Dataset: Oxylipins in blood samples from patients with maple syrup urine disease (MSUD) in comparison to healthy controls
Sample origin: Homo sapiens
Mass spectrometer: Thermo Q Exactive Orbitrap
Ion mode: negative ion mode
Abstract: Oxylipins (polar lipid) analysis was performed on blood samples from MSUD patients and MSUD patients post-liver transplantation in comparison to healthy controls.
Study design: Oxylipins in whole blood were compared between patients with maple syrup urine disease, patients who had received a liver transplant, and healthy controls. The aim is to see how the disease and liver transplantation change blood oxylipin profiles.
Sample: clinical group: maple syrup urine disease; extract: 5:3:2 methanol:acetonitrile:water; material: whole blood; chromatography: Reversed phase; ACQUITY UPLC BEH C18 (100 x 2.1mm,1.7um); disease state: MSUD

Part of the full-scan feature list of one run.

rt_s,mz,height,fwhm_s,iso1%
28,252.135,6.6e4,6,-
28,239.115,6.4e4,6,-
28,207.125,6.2e4,4,-
28,123.901,6.2e4,7,-
28,140.058,8.3e4,7,-
28,103.013,8.0e4,25,-
28,254.917,7.0e4,2,-
28,202.083,6.2e4,4,-
28,236.878,6.1e4,7,-
28,200.880,5.9e4,8,-
28,248.961,5.8e4,7,-
29,258.136,6.4e4,4,-
29,118.050,6.2e4,6,-
29,106.043,5.9e4,5,-
29,156.085,6.9e4,9,-
29,209.129,5.7e4,3,-
30,175.072,6.3e4,3,-
32,232.922,4.5e5,5,-
32,346.903,1.5e5,4,-
32,154.905,1.4e5,4,-
32,138.920,1.0e5,3,-
32,232.931,9.8e4,1,-
32,501.305,9.1e4,3,-
32,210.949,1.9e5,4,-
32,208.952,1.6e5,4,-
32,188.988,1.0e5,4,-
32,268.887,9.7e4,3,-
32,200.005,7.5e4,4,-
32,144.922,6.7e4,10,-
32,245.965,5.8e5,4,-
32,136.939,5.8e5,4,16
32,307.907,4.5e5,4,-
32,120.953,3.3e5,4,-
32,322.942,3.3e5,4,-
32,203.004,3.2e5,4,-
32,306.910,3.2e5,4,-
32,270.980,2.5e5,4,-
32,173.030,2.4e5,5,-
32,155.978,2.1e5,4,-
32,275.906,2.1e5,4,-
32,171.014,1.9e5,4,-
32,360.942,1.9e5,3,-
32,142.982,1.7e5,4,-
32,265.928,1.7e5,3,-
32,427.933,1.6e5,3,-
32,428.930,1.4e5,3,-
32,116.985,1.3e5,5,-
32,139.983,1.3e5,4,-
32,456.925,1.2e5,3,-
32,334.952,1.2e5,3,-
32,393.896,1.2e5,2,-
32,236.932,1.1e5,3,-
32,210.124,1.0e5,12,-
32,252.901,1.0e5,3,-
32,312.952,1.0e5,2,-
32,243.036,9.0e4,3,-
32,195.113,8.0e4,5,-
32,172.993,7.8e4,2,-
32,231.036,7.4e4,2,-
32,223.108,7.0e4,8,-
33,500.920,5.9e5,3,-
33,274.963,4.9e5,4,-
33,472.925,4.1e5,3,-
33,278.908,4.1e5,4,-
33,263.931,3.9e5,4,-
33,502.918,3.8e5,3,-
33,156.998,3.7e5,4,-
33,210.940,3.6e5,4,-
33,358.945,3.4e5,3,-
33,206.955,3.4e5,5,-
33,426.932,2.7e5,4,-
33,320.936,2.7e5,4,-
33,474.923,2.7e5,3,39
33,408.874,2.5e5,3,-
33,332.927,2.1e5,4,-
33,376.910,2.0e5,3,-
33,392.897,1.9e5,3,-
33,308.906,1.7e5,4,-
33,322.933,1.6e5,4,-
33,390.934,1.6e5,3,-
33,122.951,1.5e5,4,-
33,378.907,1.4e5,3,-
33,284.995,1.4e5,3,-
33,208.960,1.4e5,4,-
33,256.964,1.3e5,4,-
33,230.909,1.3e5,4,-
33,401.950,1.3e5,2,-
33,455.928,1.2e5,3,-
33,506.876,1.2e5,3,-
33,490.901,1.2e5,2,-
33,332.963,1.2e5,3,-
33,377.912,1.2e5,3,-
33,254.899,1.1e5,3,-
33,229.020,1.1e5,4,-
33,216.969,1.1e5,3,-
33,297.878,1.0e5,4,-
33,117.039,1.0e5,4,-
33,460.884,9.1e4,3,-
33,541.915,9.0e4,2,-
33,180.113,7.5e4,8,-
